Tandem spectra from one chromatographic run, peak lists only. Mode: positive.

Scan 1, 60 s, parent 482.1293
66.0870 (5); 123.0440 (100); 165.0183 (29); 165.0541 (6); 183.0288 (9); 205.0489 (7); 221.0448 (10); 223.0247 (6); 231.7737 (5); 233.0437 (30); 249.0391 (29); 261.0394 (35); 267.0494 (25); 277.0336 (27); 279.0498 (7); 295.0442 (41); 297.0602 (6); 313.0553 (27)

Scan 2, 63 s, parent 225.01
55.9350 (8); 61.0113 (14); 62.0191 (94); 63.0223 (5); 64.0149 (6); 64.0778 (7); 71.9299 (14); 72.9378 (7); 90.9481 (10); 118.9248 (8); 134.9560 (7); 137.0116 (27); 146.9957 (15); 150.9508 (8); 155.0218 (12); 165.0065 (100); 166.0070 (8); 183.0169 (13)

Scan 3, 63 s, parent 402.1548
70.0657 (100); 139.0387 (13); 177.0545 (62); 181.0495 (5); 323.9079 (4); 345.0967 (8)

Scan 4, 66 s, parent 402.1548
70.0657 (100); 139.0389 (11); 177.0545 (58); 181.0494 (6); 345.0971 (6)

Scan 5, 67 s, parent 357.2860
96.0811 (15); 113.1074 (5); 114.0915 (92); 131.1179 (31); 209.1647 (23); 226.1911 (9); 227.1752 (100); 228.1789 (5); 244.2018 (57); 322.2488 (11); 339.2752 (12); 340.2589 (33); 357.2858 (49)

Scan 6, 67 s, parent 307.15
139.0388 (36); 150.9510 (2); 157.1007 (2); 163.0386 (2); 195.0652 (2); 307.1514 (100)

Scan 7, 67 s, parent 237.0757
55.9351 (7); 61.0112 (2); 105.9172 (2); 118.9252 (2); 151.9580 (3); 176.0469 (12); 178.0627 (7); 183.9122 (6); 191.0338 (7); 192.9621 (13); 193.0498 (10); 201.9224 (2); 204.0413 (10); 207.0286 (14); 209.0798 (2); 213.9231 (11); 222.0521 (28); 237.0756 (100)

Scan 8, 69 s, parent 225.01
55.9351 (11); 61.0113 (14); 62.0191 (97); 64.0148 (5); 71.9299 (17); 72.9376 (12); 79.0548 (5); 81.0704 (52); 90.9480 (10); 118.9249 (8); 134.9562 (6); 136.9354 (6); 137.0117 (31); 146.9959 (15); 155.0221 (10); 165.0066 (100); 166.0074 (9); 183.0171 (10)

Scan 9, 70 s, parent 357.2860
64.0746 (8); 64.0785 (7); 96.0811 (14); 113.1075 (5); 114.0915 (91); 131.1179 (36); 209.1645 (22); 226.1913 (8); 227.1750 (100); 228.1780 (4); 244.2017 (53); 322.2492 (12); 339.2754 (15); 340.2594 (34); 357.2863 (44)

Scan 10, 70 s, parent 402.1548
70.0657 (100); 139.0388 (15); 163.0386 (5); 177.0545 (35); 181.0494 (9); 345.0966 (9)

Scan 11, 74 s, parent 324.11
170.9574 (6); 200.8216 (8); 228.9284 (52); 230.9075 (14); 245.9310 (30); 246.9384 (46); 263.9415 (41); 294.1787 (100)

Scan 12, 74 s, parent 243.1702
85.0652 (35); 113.0599 (26); 114.0914 (100); 131.1178 (13)

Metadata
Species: Euphorbiaceae
Acquired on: Q-Exactive Plus
Preparation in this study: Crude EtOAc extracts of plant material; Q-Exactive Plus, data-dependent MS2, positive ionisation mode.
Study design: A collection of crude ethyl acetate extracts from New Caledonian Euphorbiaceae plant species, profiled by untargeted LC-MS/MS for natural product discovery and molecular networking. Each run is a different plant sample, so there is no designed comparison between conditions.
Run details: material: plant crude extract; setting: New Caledonia; method: Q-Exactive Plus, ddMS2, positive mode; extract: ethyl acetate
Study: New Caledonian Euphorbiaceae part1
Repository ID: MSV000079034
